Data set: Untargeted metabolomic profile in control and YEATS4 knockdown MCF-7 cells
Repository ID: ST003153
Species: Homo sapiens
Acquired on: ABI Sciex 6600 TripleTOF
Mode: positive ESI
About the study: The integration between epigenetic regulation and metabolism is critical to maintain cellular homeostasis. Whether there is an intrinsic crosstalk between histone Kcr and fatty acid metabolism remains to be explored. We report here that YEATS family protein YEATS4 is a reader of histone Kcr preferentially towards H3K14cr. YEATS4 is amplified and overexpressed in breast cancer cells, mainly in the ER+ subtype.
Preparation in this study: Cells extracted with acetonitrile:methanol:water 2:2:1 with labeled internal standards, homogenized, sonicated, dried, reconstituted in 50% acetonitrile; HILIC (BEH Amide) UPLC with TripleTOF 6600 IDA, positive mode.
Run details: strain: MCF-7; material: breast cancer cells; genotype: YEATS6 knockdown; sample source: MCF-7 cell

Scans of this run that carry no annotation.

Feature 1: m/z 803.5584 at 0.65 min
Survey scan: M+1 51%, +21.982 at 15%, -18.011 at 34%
• 339.304 → 100
• 803.555 → 52
• 385.290 → 48
• 311.264 → 12
• 785.543 → 10
• 269.236 → 5
• 293.242 → 5
• 475.294 → 4
• 793.551 → 3
• 129.058 → 2
• 337.293 → 2
• 340.309 → 2
• 367.269 → 2
• 649.543 → 2
• 155.015 → 2
• 387.298 → 2
• 105.075 → 1
• 177.170 → 1
• 199.159 → 1
• 201.169 → 1
• 247.250 → 1
• 338.282 → 1

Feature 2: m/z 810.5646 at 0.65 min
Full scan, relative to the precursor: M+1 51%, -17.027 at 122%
• 311.269 → 100
• 385.288 → 65
• 339.304 → 14
• 803.563 → 9
• 621.506 → 2
• 785.551 → 2
• 757.516 → 2
• 337.298 → 2
• 793.555 → 2
• 293.237 → 1
• 387.310 → 1
• 361.285 → 1
• 775.531 → 1

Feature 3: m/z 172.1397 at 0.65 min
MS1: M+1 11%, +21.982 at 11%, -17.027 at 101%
• 67.058 → 100
• 55.056 → 22
• 81.072 → 16
• 109.105 → 15
• 95.089 → 8
• 93.076 → 7
• 91.056 → 7
• 41.040 → 6
• 69.071 → 5
• 83.090 → 3
• 43.056 → 3
• 79.059 → 3
• 57.036 → 3
• 71.050 → 3
• 59.050 → 3
• 65.042 → 2
• 44.016 → 2
• 85.068 → 2
• 70.067 → 1
• 77.040 → 1
• 53.043 → 1
• 107.092 → 1

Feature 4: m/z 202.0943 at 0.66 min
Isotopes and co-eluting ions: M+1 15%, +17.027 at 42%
• 160.082 → 100
• 143.078 → 40
• 67.055 → 29
• 145.058 → 29
• 142.068 → 17
• 170.066 → 17
• 144.046 → 14
• 109.105 → 13
• 55.057 → 9
• 115.059 → 9
• 117.060 → 7
• 69.073 → 6
• 81.074 → 6
• 83.090 → 6
• 130.068 → 6
• 65.039 → 4
• 84.048 → 4
• 132.095 → 4
• 141.061 → 4
• 57.036 → 2
• 59.020 → 2
• 70.070 → 2

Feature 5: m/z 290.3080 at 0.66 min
• 106.090 → 100
• 288.300 → 97
• 57.071 → 43
• 88.078 → 39
• 290.311 → 28
• 85.104 → 21
• 71.087 → 15
• 70.067 → 11
• 107.089 → 6
• 108.093 → 6
• 89.082 → 5
• 72.092 → 4
• 43.055 → 3
• 44.051 → 3
• 58.075 → 3
• 86.108 → 3
• 211.200 → 3
• 42.036 → 2
• 90.085 → 2
• 212.198 → 2
• 41.039 → 1
• 113.134 → 1

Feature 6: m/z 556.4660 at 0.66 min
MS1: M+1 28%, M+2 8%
• 133.090 → 100
• 89.062 → 44
• 177.118 → 40
• 371.239 → 34
• 83.089 → 22
• 539.435 → 19
• 81.070 → 18
• 71.088 → 15
• 85.102 → 15
• 121.106 → 15
• 69.074 → 12
• 97.103 → 12
• 45.033 → 9
• 95.088 → 9
• 99.123 → 9
• 107.086 → 9
• 135.121 → 9
• 257.256 → 9
• 283.186 → 9
• 311.264 → 9
• 55.059 → 6
• 57.076 → 6

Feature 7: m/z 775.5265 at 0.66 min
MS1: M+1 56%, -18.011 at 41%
• 311.269 → 100
• 339.306 → 58
• 385.288 → 37
• 775.531 → 34
• 757.520 → 10
• 293.234 → 6
• 447.281 → 4
• 89.061 → 3
• 133.088 → 3
• 269.240 → 3
• 340.304 → 3
• 603.569 → 3
• 67.055 → 2
• 109.101 → 2
• 121.104 → 2
• 129.057 → 2
• 147.121 → 2
• 155.012 → 2
• 177.111 → 2
• 197.143 → 2
• 201.171 → 2
• 219.218 → 2

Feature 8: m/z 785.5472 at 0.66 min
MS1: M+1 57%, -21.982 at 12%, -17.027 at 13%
• 785.539 → 100
• 311.266 → 13
• 385.288 → 10
• 339.304 → 8
• 775.515 → 5
• 285.259 → 5
• 286.257 → 3
• 386.295 → 3
• 475.306 → 3
• 293.239 → 3
• 447.215 → 3
• 757.512 → 3
• 93.072 → 1
• 119.090 → 1
• 121.108 → 1
• 133.105 → 1
• 155.012 → 1
• 171.119 → 1
• 211.047 → 1
• 254.312 → 1
• 303.287 → 1
• 309.242 → 1

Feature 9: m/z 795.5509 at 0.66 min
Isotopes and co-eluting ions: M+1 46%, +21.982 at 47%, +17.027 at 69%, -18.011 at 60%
• 313.285 → 100
• 785.543 → 91
• 385.290 → 54
• 311.271 → 42
• 457.251 → 35
• 387.299 → 30
• 339.301 → 22
• 386.295 → 18
• 623.529 → 17
• 459.276 → 13
• 312.279 → 13
• 337.290 → 10
• 341.295 → 10
• 359.279 → 10
• 361.285 → 10
• 777.540 → 10
• 367.275 → 8
• 475.294 → 8
• 229.164 → 5
• 285.228 → 5
• 293.237 → 5
• 342.318 → 5

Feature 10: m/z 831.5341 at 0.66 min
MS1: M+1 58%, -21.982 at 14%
• 831.530 → 100
• 795.548 → 8
• 313.281 → 7
• 417.331 → 6
• 521.282 → 6
• 311.274 → 5
• 293.242 → 4
• 367.339 → 4
• 385.293 → 4
• 416.336 → 4
• 312.261 → 3
• 349.275 → 3
• 109.109 → 2
• 117.068 → 2
• 135.118 → 2
• 229.177 → 2
• 269.243 → 2
• 337.282 → 2
• 339.304 → 2
• 340.296 → 2
• 341.308 → 2
• 365.314 → 2

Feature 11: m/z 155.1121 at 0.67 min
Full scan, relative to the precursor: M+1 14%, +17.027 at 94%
• 67.058 → 100
• 43.021 → 50
• 55.059 → 50
• 81.073 → 50
• 41.040 → 25
• 79.054 → 25
• 99.973 → 25
• 101.044 → 25
• 47.051 → 21
• 47.948 → 21
• 53.009 → 21
• 54.039 → 21
• 58.065 → 21
• 65.039 → 21
• 65.980 → 21
• 69.069 → 21
• 71.916 → 21
• 72.993 → 21
• 77.939 → 21
• 80.108 → 21
• 82.034 → 21
• 87.048 → 21

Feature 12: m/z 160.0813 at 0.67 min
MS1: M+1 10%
• 144.045 → 100
• 84.082 → 53
• 145.057 → 40
• 114.039 → 26
• 117.062 → 26
• 118.062 → 26
• 160.082 → 26
• 55.019 → 13
• 56.053 → 13
• 58.067 → 13
• 60.048 → 13
• 78.033 → 13
• 79.052 → 13
• 81.072 → 13
• 116.054 → 13
• 131.076 → 13
• 132.063 → 13
• 143.085 → 13
• 145.840 → 13
• 41.041 → 11
• 44.979 → 11
• 45.966 → 11

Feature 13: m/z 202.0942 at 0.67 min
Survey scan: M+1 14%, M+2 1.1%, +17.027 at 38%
• 160.080 → 100
• 145.055 → 35
• 143.080 → 33
• 142.068 → 27
• 115.057 → 18
• 144.045 → 15
• 132.048 → 14
• 130.071 → 13
• 170.064 → 11
• 117.062 → 8
• 158.066 → 8
• 59.013 → 5
• 116.065 → 5
• 131.062 → 5
• 159.077 → 5
• 43.030 → 3
• 49.046 → 3
• 83.012 → 3
• 84.084 → 3
• 87.065 → 3
• 89.041 → 3
• 101.008 → 3

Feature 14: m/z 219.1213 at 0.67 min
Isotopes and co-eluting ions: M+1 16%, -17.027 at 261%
• 160.080 → 100
• 132.084 → 26
• 159.096 → 16
• 143.078 → 11
• 145.055 → 11
• 170.067 → 10
• 142.068 → 9
• 144.046 → 6
• 130.066 → 6
• 117.057 → 5
• 88.044 → 4
• 115.056 → 4
• 202.091 → 2
• 59.015 → 1
• 118.068 → 1
• 116.050 → 1

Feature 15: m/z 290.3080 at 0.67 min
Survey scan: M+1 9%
• 288.303 → 100
• 106.089 → 85
• 88.078 → 35
• 57.070 → 23
• 290.308 → 22
• 71.086 → 11
• 70.066 → 9
• 107.093 → 7
• 85.104 → 7
• 108.095 → 6
• 58.075 → 5
• 72.090 → 3
• 89.079 → 3
• 90.082 → 2
• 43.055 → 2
• 270.286 → 2
• 41.037 → 1
• 44.057 → 1
• 86.107 → 1
• 211.202 → 1

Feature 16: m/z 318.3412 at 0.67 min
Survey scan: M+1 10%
• 318.338 → 100
• 106.088 → 29
• 107.093 → 26
• 88.077 → 24
• 290.303 → 17
• 57.070 → 9
• 108.095 → 9
• 71.090 → 7
• 72.090 → 7
• 86.107 → 7
• 89.082 → 7
• 44.059 → 5
• 70.067 → 5
• 90.083 → 5
• 41.038 → 3
• 42.036 → 3
• 58.076 → 3
• 85.105 → 3
• 119.093 → 3
• 125.063 → 3
• 274.307 → 3
• 300.338 → 3

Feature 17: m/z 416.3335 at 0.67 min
• 119.088 → 100
• 120.094 → 53
• 416.336 → 5
• 318.338 → 3
• 91.057 → 2
• 398.320 → 2
• 107.089 → 2
• 93.072 → 2
• 105.072 → 2
• 131.090 → 2
• 58.030 → 1
• 67.055 → 1
• 70.064 → 1
• 79.056 → 1
• 81.074 → 1
• 83.087 → 1
• 84.083 → 1
• 94.065 → 1
• 108.096 → 1
• 117.076 → 1
• 136.087 → 1
• 238.193 → 1

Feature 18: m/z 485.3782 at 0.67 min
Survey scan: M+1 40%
• 485.381 → 100
• 184.177 → 21
• 102.093 → 17
• 119.088 → 9
• 302.206 → 9
• 120.092 → 7
• 416.327 → 4
• 303.045 → 2
• 385.302 → 2
• 78.048 → 1
• 91.056 → 1
• 123.119 → 1
• 128.113 → 1
• 133.101 → 1
• 135.085 → 1
• 136.087 → 1
• 161.140 → 1
• 173.138 → 1
• 202.117 → 1
• 324.225 → 1
• 345.250 → 1
• 424.325 → 1

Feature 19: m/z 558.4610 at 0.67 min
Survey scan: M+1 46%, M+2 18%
• 558.456 → 100
• 256.272 → 16
• 485.363 → 5

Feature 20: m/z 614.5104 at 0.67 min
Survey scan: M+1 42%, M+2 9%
• 558.466 → 100
• 415.270 → 63
• 133.090 → 33
• 177.116 → 31
• 89.061 → 31
• 614.512 → 16
• 256.277 → 9
• 597.477 → 9
• 327.220 → 8
• 45.034 → 6
• 221.147 → 6
• 315.304 → 6
• 371.242 → 6
• 597.051 → 6
• 87.048 → 4
• 115.082 → 4
• 265.172 → 4
• 421.360 → 4
• 553.439 → 4
• 590.797 → 4
• 596.052 → 4
• 160.856 → 2

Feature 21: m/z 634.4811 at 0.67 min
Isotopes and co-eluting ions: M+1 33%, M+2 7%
• 617.452 → 100
• 634.480 → 80
• 133.090 → 71
• 89.063 → 43
• 291.240 → 42
• 177.116 → 42
• 335.275 → 21
• 491.298 → 17
• 221.144 → 14
• 247.213 → 13
• 71.087 → 13
• 265.170 → 11
• 165.101 → 9
• 131.074 → 9
• 573.427 → 9
• 211.145 → 9
• 85.104 → 8
• 202.093 → 8
• 87.047 → 7
• 127.151 → 6
• 273.228 → 6
• 191.114 → 5

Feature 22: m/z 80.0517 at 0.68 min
• 80.053 → 100
• 53.041 → 42
• 51.024 → 5
• 78.036 → 5
• 50.014 → 1
• 53.999 → 1
• 40.049 → 1
• 41.065 → 1
• 47.970 → 1
• 49.011 → 1
• 52.020 → 1
• 55.904 → 1
• 60.033 → 1
• 61.904 → 1
• 64.020 → 1
• 66.034 → 1
• 66.994 → 1
• 69.083 → 1
• 71.026 → 1

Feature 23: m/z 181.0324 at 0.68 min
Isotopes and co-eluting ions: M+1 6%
• 83.050 → 100
• 55.055 → 82
• 98.986 → 80
• 80.051 → 39
• 181.032 → 39
• 71.050 → 31
• 108.055 → 31
• 107.049 → 23
• 123.081 → 23
• 43.019 → 16
• 65.042 → 16
• 77.040 → 16
• 79.054 → 16
• 106.070 → 16
• 138.060 → 16
• 151.017 → 16
• 41.041 → 8
• 44.018 → 8
• 53.045 → 8
• 57.034 → 8
• 68.028 → 8
• 69.025 → 8

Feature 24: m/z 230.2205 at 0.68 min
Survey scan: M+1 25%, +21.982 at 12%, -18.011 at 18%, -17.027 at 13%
• 81.071 → 100
• 69.073 → 97
• 55.054 → 77
• 67.054 → 62
• 95.089 → 62
• 43.057 → 46
• 86.064 → 46
• 93.074 → 46
• 97.105 → 46
• 135.121 → 46
• 57.072 → 31
• 71.087 → 31
• 79.057 → 31
• 83.085 → 31
• 107.080 → 31
• 121.111 → 31
• 126.039 → 31
• 184.039 → 31
• 70.066 → 15
• 72.061 → 15
• 84.077 → 15
• 85.071 → 15

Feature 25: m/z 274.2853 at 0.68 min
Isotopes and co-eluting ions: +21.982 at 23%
• 274.282 → 100
• 106.086 → 88
• 88.081 → 48
• 57.071 → 41
• 70.063 → 23
• 71.086 → 23
• 41.040 → 15
• 43.056 → 15
• 44.051 → 15
• 69.069 → 15
• 85.102 → 15
• 97.070 → 15
• 133.103 → 15
• 67.054 → 8
• 74.064 → 8
• 81.072 → 8
• 84.044 → 8
• 91.041 → 8
• 94.059 → 8
• 95.045 → 8
• 96.094 → 8
• 100.077 → 8

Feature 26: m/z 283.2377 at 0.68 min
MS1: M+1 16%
• 119.053 → 100
• 69.070 → 47
• 55.054 → 39
• 95.089 → 31
• 57.035 → 24
• 81.071 → 24
• 83.086 → 24
• 149.103 → 24
• 274.286 → 24
• 43.019 → 16
• 67.058 → 16
• 93.074 → 16
• 97.069 → 16
• 107.089 → 16
• 109.107 → 16
• 114.961 → 16
• 41.038 → 8
• 45.915 → 8
• 65.043 → 8
• 77.040 → 8
• 79.060 → 8
• 87.046 → 8

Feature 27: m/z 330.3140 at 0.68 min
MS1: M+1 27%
• 74.062 → 100
• 60.045 → 11
• 282.288 → 9
• 56.049 → 4
• 300.302 → 3
• 294.290 → 3
• 72.081 → 3
• 252.277 → 2
• 270.291 → 2
• 264.278 → 2
• 95.088 → 2
• 254.292 → 2
• 44.051 → 2
• 67.055 → 2
• 130.087 → 1
• 57.070 → 1
• 81.073 → 1
• 109.104 → 1
• 265.264 → 1
• 266.292 → 1
• 55.055 → 1
• 69.072 → 1

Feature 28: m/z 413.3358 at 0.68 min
• 133.066 → 100
• 74.061 → 73
• 119.088 → 66
• 282.302 → 61
• 149.081 → 49
• 81.071 → 37
• 252.279 → 37
• 336.297 → 37
• 55.055 → 24
• 85.026 → 24
• 93.070 → 24
• 95.086 → 24
• 105.070 → 24
• 111.050 → 24
• 129.063 → 24
• 135.125 → 24
• 179.110 → 24
• 251.191 → 24
• 264.278 → 24
• 265.259 → 24
• 266.297 → 24
• 267.158 → 24

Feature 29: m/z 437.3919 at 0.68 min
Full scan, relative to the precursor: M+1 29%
• 385.327 → 100
• 403.340 → 60
• 384.340 → 57
• 402.353 → 47
• 95.088 → 17
• 131.087 → 17
• 276.250 → 17
• 420.369 → 17
• 81.071 → 12
• 93.074 → 12
• 109.101 → 12
• 133.106 → 12
• 149.132 → 12
• 367.318 → 12
• 375.337 → 12
• 83.087 → 8
• 99.048 → 8
• 107.087 → 8
• 119.087 → 8
• 121.108 → 8
• 123.119 → 8
• 135.115 → 8

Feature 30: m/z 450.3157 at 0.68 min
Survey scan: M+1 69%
• 133.071 → 100
• 119.090 → 80
• 134.070 → 80
• 201.173 → 80
• 437.215 → 80
• 107.087 → 60
• 117.071 → 60
• 161.097 → 60
• 219.145 → 60
• 385.332 → 60
• 402.347 → 60
• 67.056 → 40
• 69.070 → 40
• 79.056 → 40
• 95.091 → 40
• 105.071 → 40
• 123.117 → 40
• 129.071 → 40
• 130.064 → 40
• 131.087 → 40
• 135.089 → 40
• 136.088 → 40

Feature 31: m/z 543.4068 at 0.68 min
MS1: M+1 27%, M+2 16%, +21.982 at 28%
• 413.336 → 100
• 525.394 → 52
• 336.305 → 49
• 149.086 → 15
• 100.026 → 7
• 107.051 → 7
• 119.092 → 7
• 131.071 → 7
• 132.053 → 7
• 133.072 → 7
• 134.073 → 7
• 135.085 → 7
• 139.113 → 7
• 155.070 → 7
• 163.106 → 7
• 184.200 → 7
• 188.138 → 7
• 201.112 → 7
• 203.092 → 7
• 205.166 → 7
• 234.111 → 7
• 239.140 → 7

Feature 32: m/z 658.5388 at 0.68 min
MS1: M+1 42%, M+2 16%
• 459.294 → 100
• 658.543 → 90
• 133.089 → 62
• 89.062 → 47
• 177.114 → 45
• 303.241 → 16
• 415.275 → 15
• 640.506 → 12
• 221.151 → 12
• 641.502 → 11
• 183.123 → 9
• 227.207 → 9
• 265.167 → 9
• 371.239 → 9
• 376.266 → 9
• 125.098 → 6
• 290.256 → 6
• 45.034 → 4
• 85.103 → 4
• 91.076 → 4
• 99.083 → 4
• 105.078 → 4

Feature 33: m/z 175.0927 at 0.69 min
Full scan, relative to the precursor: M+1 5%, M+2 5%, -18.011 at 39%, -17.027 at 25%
• 132.050 → 100
• 130.071 → 59
• 104.052 → 11
• 157.082 → 8
• 77.043 → 6
• 103.054 → 6
• 118.074 → 6
• 158.068 → 6
• 44.053 → 4
• 146.069 → 4
• 147.080 → 4
• 40.917 → 2
• 82.033 → 2
• 91.058 → 2
• 93.076 → 2
• 94.060 → 2
• 105.044 → 2
• 115.056 → 2
• 117.067 → 2
• 128.050 → 2
• 129.061 → 2
• 134.066 → 2

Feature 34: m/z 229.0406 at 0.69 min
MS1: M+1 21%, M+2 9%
• 229.038 → 100
• 201.036 → 26
• 183.032 → 25
• 68.061 → 14
• 82.075 → 10
• 96.089 → 10
• 130.069 → 10
• 211.033 → 10
• 67.053 → 8
• 81.072 → 8
• 95.085 → 6
• 109.110 → 6
• 112.077 → 6
• 129.074 → 6
• 132.051 → 6
• 139.062 → 6
• 173.048 → 6
• 187.026 → 6
• 41.041 → 4
• 55.057 → 4
• 57.033 → 4
• 69.073 → 4

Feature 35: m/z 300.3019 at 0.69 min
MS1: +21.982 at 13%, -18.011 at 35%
• 133.069 → 100
• 270.286 → 82
• 254.299 → 76
• 282.290 → 68
• 56.050 → 41
• 60.046 → 41
• 71.084 → 41
• 79.055 → 41
• 264.273 → 41
• 44.052 → 27
• 57.072 → 27
• 67.056 → 27
• 69.074 → 27
• 83.090 → 27
• 85.029 → 27
• 89.061 → 27
• 91.056 → 27
• 95.085 → 27
• 103.054 → 27
• 105.077 → 27
• 107.093 → 27
• 109.104 → 27

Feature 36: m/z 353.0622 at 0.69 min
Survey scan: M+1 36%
• 353.060 → 100
• 273.096 → 5
• 271.084 → 5
• 69.072 → 3
• 81.069 → 3
• 57.069 → 2
• 67.058 → 2
• 71.048 → 2
• 95.091 → 2
• 96.092 → 2
• 97.107 → 2
• 123.083 → 2
• 126.090 → 2
• 138.144 → 2
• 183.114 → 2
• 270.284 → 2
• 272.087 → 2
• 282.281 → 2
• 287.087 → 2
• 110.029 → 1
• 111.090 → 1
• 121.111 → 1

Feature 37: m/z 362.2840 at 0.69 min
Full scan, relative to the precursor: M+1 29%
• 93.072 → 100
• 362.288 → 99
• 81.072 → 88
• 70.068 → 64
• 94.065 → 56
• 126.131 → 54
• 67.055 → 42
• 91.054 → 42
• 58.031 → 38
• 79.056 → 33
• 353.057 → 32
• 96.085 → 24
• 105.075 → 24
• 119.087 → 24
• 131.089 → 24
• 142.091 → 24
• 145.102 → 24
• 166.166 → 24
• 95.091 → 19
• 106.067 → 19
• 107.090 → 19
• 159.123 → 19

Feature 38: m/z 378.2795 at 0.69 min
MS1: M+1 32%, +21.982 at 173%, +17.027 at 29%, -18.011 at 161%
• 81.073 → 100
• 360.266 → 94
• 135.087 → 68
• 67.056 → 61
• 107.089 → 61
• 279.248 → 61
• 69.070 → 49
• 79.056 → 49
• 93.073 → 49
• 95.088 → 49
• 117.073 → 49
• 119.092 → 49
• 121.104 → 49
• 149.134 → 49
• 169.125 → 49
• 376.260 → 49
• 55.054 → 36
• 83.085 → 36
• 105.075 → 36
• 109.102 → 36
• 110.064 → 36
• 127.113 → 36

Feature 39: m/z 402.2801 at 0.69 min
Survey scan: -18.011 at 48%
• 119.090 → 100
• 384.276 → 99
• 79.055 → 72
• 91.058 → 72
• 105.072 → 72
• 117.071 → 72
• 74.027 → 58
• 93.074 → 58
• 95.086 → 58
• 107.087 → 58
• 143.092 → 58
• 356.273 → 58
• 55.055 → 43
• 67.055 → 43
• 81.074 → 43
• 121.103 → 43
• 131.086 → 43
• 133.113 → 43
• 135.089 → 43
• 159.121 → 43
• 161.099 → 43
• 167.090 → 43

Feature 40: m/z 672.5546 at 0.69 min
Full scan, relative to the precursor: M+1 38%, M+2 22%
• 672.552 → 100
• 459.291 → 62
• 133.092 → 51
• 89.065 → 48
• 655.531 → 38
• 645.484 → 30
• 221.147 → 23
• 95.088 → 15
• 117.097 → 15
• 177.120 → 15
• 285.290 → 15
• 329.324 → 15
• 358.252 → 15
• 371.231 → 15
• 603.052 → 15
• 655.348 → 15
• 83.100 → 8
• 157.096 → 8
• 175.100 → 8
• 183.120 → 8
• 185.086 → 8
• 197.240 → 8

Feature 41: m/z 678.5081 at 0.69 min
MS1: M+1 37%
• 678.513 → 100
• 661.482 → 58
• 133.090 → 42
• 89.062 → 25
• 177.114 → 23
• 291.248 → 16
• 221.147 → 10
• 131.073 → 8
• 335.270 → 7
• 535.340 → 7
• 247.217 → 7
• 71.087 → 7
• 175.102 → 6
• 87.046 → 5
• 273.231 → 5
• 265.181 → 5
• 309.202 → 4
• 255.167 → 4
• 299.197 → 4
• 45.034 → 3
• 617.456 → 3
• 317.263 → 3

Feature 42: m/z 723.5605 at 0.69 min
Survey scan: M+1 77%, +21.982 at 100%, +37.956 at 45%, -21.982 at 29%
• 723.554 → 100
• 678.510 → 61
• 661.475 → 40
• 291.243 → 9
• 133.085 → 8
• 177.118 → 6
• 221.145 → 6
• 335.267 → 6
• 535.327 → 5
• 573.427 → 5
• 706.546 → 5
• 89.065 → 3
• 165.103 → 3
• 179.140 → 3
• 255.167 → 3
• 265.172 → 3
• 273.235 → 3
• 309.205 → 3
• 340.301 → 3
• 353.226 → 3
• 379.298 → 3
• 384.282 → 3

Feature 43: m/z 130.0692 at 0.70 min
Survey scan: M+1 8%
• 77.041 → 100
• 130.069 → 90
• 103.058 → 49
• 128.054 → 9
• 102.053 → 6
• 43.057 → 4
• 51.022 → 4
• 53.042 → 4
• 74.028 → 4
• 105.048 → 4
• 50.014 → 2
• 57.068 → 2
• 68.051 → 2
• 70.067 → 2
• 70.878 → 2
• 71.011 → 2
• 72.084 → 2
• 75.025 → 2
• 95.054 → 2
• 104.054 → 2
• 41.040 → 2
• 41.952 → 2

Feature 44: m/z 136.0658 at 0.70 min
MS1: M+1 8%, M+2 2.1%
• 119.039 → 100
• 136.066 → 36
• 92.027 → 23
• 94.042 → 11
• 67.030 → 8
• 65.018 → 4
• 109.057 → 3
• 82.041 → 3
• 121.092 → 2
• 91.056 → 2
• 130.068 → 2
• 55.028 → 1
• 77.018 → 1

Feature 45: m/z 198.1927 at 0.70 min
• 119.036 → 100
• 55.057 → 48
• 181.032 → 48
• 136.072 → 38
• 41.040 → 29
• 43.056 → 29
• 67.032 → 29
• 69.070 → 29
• 83.085 → 29
• 91.057 → 29
• 92.027 → 29
• 44.015 → 19
• 57.071 → 19
• 71.051 → 19
• 72.087 → 19
• 81.058 → 19
• 93.073 → 19
• 94.038 → 19
• 95.085 → 19
• 98.986 → 19
• 109.013 → 19
• 156.185 → 19

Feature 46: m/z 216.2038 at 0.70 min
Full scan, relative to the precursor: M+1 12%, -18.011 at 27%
• 55.055 → 100
• 69.073 → 90
• 83.087 → 77
• 81.071 → 33
• 97.105 → 32
• 93.073 → 28
• 57.071 → 28
• 95.085 → 27
• 43.054 → 26
• 121.106 → 26
• 107.089 → 25
• 67.058 → 19
• 41.039 → 18
• 71.087 → 15
• 111.083 → 13
• 86.062 → 12
• 79.055 → 11
• 100.077 → 8
• 109.105 → 6
• 125.098 → 6
• 139.115 → 6
• 44.012 → 6

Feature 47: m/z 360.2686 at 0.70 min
• 332.322 → 100
• 79.056 → 68
• 360.268 → 60
• 91.057 → 30
• 270.296 → 30
• 105.077 → 24
• 107.087 → 24
• 58.032 → 18
• 67.059 → 18
• 69.069 → 18
• 81.076 → 18
• 82.066 → 18
• 94.072 → 18
• 95.086 → 18
• 96.081 → 18
• 109.104 → 18
• 119.095 → 18
• 120.083 → 18
• 134.096 → 18
• 135.123 → 18
• 145.103 → 18
• 159.128 → 18

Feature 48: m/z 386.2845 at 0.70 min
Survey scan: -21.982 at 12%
• 91.056 → 100
• 386.285 → 85
• 79.056 → 79
• 67.055 → 66
• 81.071 → 53
• 131.087 → 53
• 95.089 → 42
• 119.090 → 42
• 121.103 → 42
• 134.099 → 42
• 143.088 → 42
• 69.070 → 32
• 74.067 → 32
• 84.083 → 32
• 93.073 → 32
• 94.071 → 32
• 96.088 → 32
• 107.086 → 32
• 133.105 → 32
• 135.120 → 32
• 136.061 → 32
• 202.169 → 32

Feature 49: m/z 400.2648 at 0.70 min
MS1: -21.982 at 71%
• 318.258 → 100
• 400.269 → 97
• 69.069 → 51
• 93.072 → 51
• 81.071 → 38
• 91.059 → 38
• 105.071 → 38
• 110.063 → 38
• 119.090 → 38
• 79.057 → 26
• 80.055 → 26
• 92.054 → 26
• 94.072 → 26
• 96.084 → 26
• 107.090 → 26
• 109.107 → 26
• 112.077 → 26
• 117.071 → 26
• 120.084 → 26
• 133.103 → 26
• 135.084 → 26
• 138.094 → 26

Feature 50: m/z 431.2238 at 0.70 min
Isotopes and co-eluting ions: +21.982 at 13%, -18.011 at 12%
• 119.089 → 100
• 133.069 → 42
• 135.089 → 30
• 117.073 → 14
• 107.089 → 12
• 91.057 → 3
• 69.033 → 3
• 111.049 → 2
• 81.035 → 2
• 115.055 → 2
• 129.057 → 2
• 151.076 → 2
• 105.072 → 2
• 79.056 → 1
• 279.123 → 1
• 297.149 → 1
• 318.260 → 1
• 395.311 → 1

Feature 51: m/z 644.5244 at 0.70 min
• 133.089 → 100
• 89.063 → 91
• 459.297 → 83
• 644.521 → 76
• 177.120 → 62
• 119.089 → 50
• 617.439 → 44
• 627.495 → 42
• 135.084 → 39
• 213.235 → 21
• 257.259 → 21
• 301.286 → 21
• 309.202 → 21
• 117.071 → 17
• 221.151 → 17
• 415.264 → 13
• 45.035 → 9
• 71.088 → 9
• 85.104 → 9
• 87.047 → 9
• 105.072 → 9
• 107.093 → 9

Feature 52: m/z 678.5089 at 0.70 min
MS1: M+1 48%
• 678.517 → 100
• 661.471 → 79
• 133.090 → 56
• 177.116 → 30
• 89.062 → 29
• 291.241 → 29
• 335.272 → 15
• 221.145 → 11
• 247.218 → 10
• 273.231 → 8
• 265.179 → 8
• 309.205 → 8
• 209.126 → 8
• 535.317 → 8
• 131.073 → 7
• 165.097 → 6
• 175.100 → 6
• 71.090 → 5
• 127.159 → 5
• 253.150 → 5
• 255.171 → 5
• 658.543 → 5

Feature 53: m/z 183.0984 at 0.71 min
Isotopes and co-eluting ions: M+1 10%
• 183.101 → 100
• 115.058 → 18
• 98.989 → 15
• 168.079 → 5
• 142.070 → 4
• 67.055 → 3
• 107.089 → 3
• 123.036 → 3
• 167.066 → 3
• 43.019 → 1
• 70.017 → 1
• 79.064 → 1
• 81.076 → 1
• 92.059 → 1
• 93.073 → 1
• 95.025 → 1
• 108.095 → 1
• 113.034 → 1
• 116.055 → 1
• 120.057 → 1
• 121.954 → 1
• 124.133 → 1

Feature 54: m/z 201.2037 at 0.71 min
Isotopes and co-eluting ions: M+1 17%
• 86.100 → 100
• 88.114 → 21
• 69.070 → 21
• 183.093 → 18
• 44.051 → 17
• 71.088 → 11
• 41.040 → 9
• 43.056 → 7
• 67.057 → 4
• 68.061 → 4
• 74.006 → 4
• 92.058 → 4
• 93.069 → 4
• 98.985 → 4
• 105.072 → 4
• 42.925 → 2
• 55.059 → 2
• 57.055 → 2
• 58.030 → 2
• 58.979 → 2
• 70.031 → 2
• 79.057 → 2

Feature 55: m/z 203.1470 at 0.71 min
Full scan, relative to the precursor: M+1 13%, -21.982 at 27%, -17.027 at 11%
• 132.047 → 100
• 86.098 → 83
• 130.069 → 75
• 44.051 → 23
• 157.080 → 16
• 104.051 → 8
• 158.063 → 8
• 105.036 → 6
• 69.072 → 4
• 43.055 → 4
• 103.057 → 4
• 41.039 → 3
• 74.026 → 3
• 77.044 → 3
• 58.999 → 1
• 90.058 → 1
• 98.007 → 1
• 112.031 → 1
• 115.061 → 1
• 128.061 → 1
• 133.029 → 1
• 140.018 → 1

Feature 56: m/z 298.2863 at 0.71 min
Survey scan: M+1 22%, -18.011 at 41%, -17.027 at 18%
• 134.071 → 100
• 133.068 → 33
• 130.071 → 28
• 71.086 → 26
• 135.087 → 26
• 57.070 → 23
• 67.055 → 21
• 69.074 → 21
• 83.087 → 21
• 95.088 → 21
• 107.087 → 21
• 136.067 → 21
• 86.098 → 17
• 55.057 → 12
• 81.071 → 12
• 91.060 → 12
• 97.103 → 12
• 105.074 → 12
• 123.122 → 12
• 132.050 → 12
• 250.263 → 12
• 68.052 → 8

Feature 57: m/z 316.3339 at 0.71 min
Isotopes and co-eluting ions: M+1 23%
• 316.333 → 100
• 106.088 → 58
• 81.072 → 33
• 67.055 → 29
• 97.105 → 24
• 88.078 → 22
• 71.088 → 20
• 86.099 → 19
• 85.100 → 17
• 57.071 → 16
• 83.086 → 16
• 69.072 → 13
• 123.122 → 13
• 43.056 → 10
• 55.056 → 10
• 72.081 → 10
• 95.092 → 10
• 107.087 → 10
• 109.104 → 10
• 133.108 → 10
• 137.135 → 10
• 141.131 → 10

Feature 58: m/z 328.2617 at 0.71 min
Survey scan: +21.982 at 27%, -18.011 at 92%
• 282.253 → 100
• 264.242 → 42
• 74.024 → 42
• 81.073 → 38
• 316.333 → 36
• 95.086 → 26
• 234.227 → 24
• 310.256 → 21
• 69.070 → 19
• 67.057 → 18
• 292.239 → 17
• 109.104 → 16
• 178.132 → 16
• 83.086 → 14
• 93.070 → 14
• 97.106 → 14
• 79.055 → 12
• 89.062 → 12
• 91.055 → 12
• 135.121 → 12
• 55.056 → 10
• 57.070 → 10

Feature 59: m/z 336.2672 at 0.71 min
• 81.071 → 100
• 105.072 → 100
• 282.267 → 100
• 67.053 → 75
• 69.070 → 75
• 91.053 → 75
• 133.103 → 75
• 70.066 → 50
• 74.020 → 50
• 79.056 → 50
• 82.069 → 50
• 84.048 → 50
• 95.086 → 50
• 98.987 → 50
• 109.067 → 50
• 119.085 → 50
• 120.985 → 50
• 124.117 → 50
• 128.150 → 50
• 135.128 → 50
• 172.904 → 50
• 178.135 → 50

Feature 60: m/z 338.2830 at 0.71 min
• 338.285 → 100
• 69.070 → 68
• 238.191 → 46
• 95.091 → 40
• 83.086 → 32
• 93.072 → 32
• 97.103 → 32
• 126.131 → 32
• 166.166 → 32
• 180.148 → 32
• 198.161 → 32
• 292.273 → 32
• 55.054 → 24
• 67.055 → 24
• 70.068 → 24
• 79.057 → 24
• 81.076 → 24
• 220.174 → 24
• 320.272 → 24
• 57.070 → 16
• 58.031 → 16
• 82.068 → 16
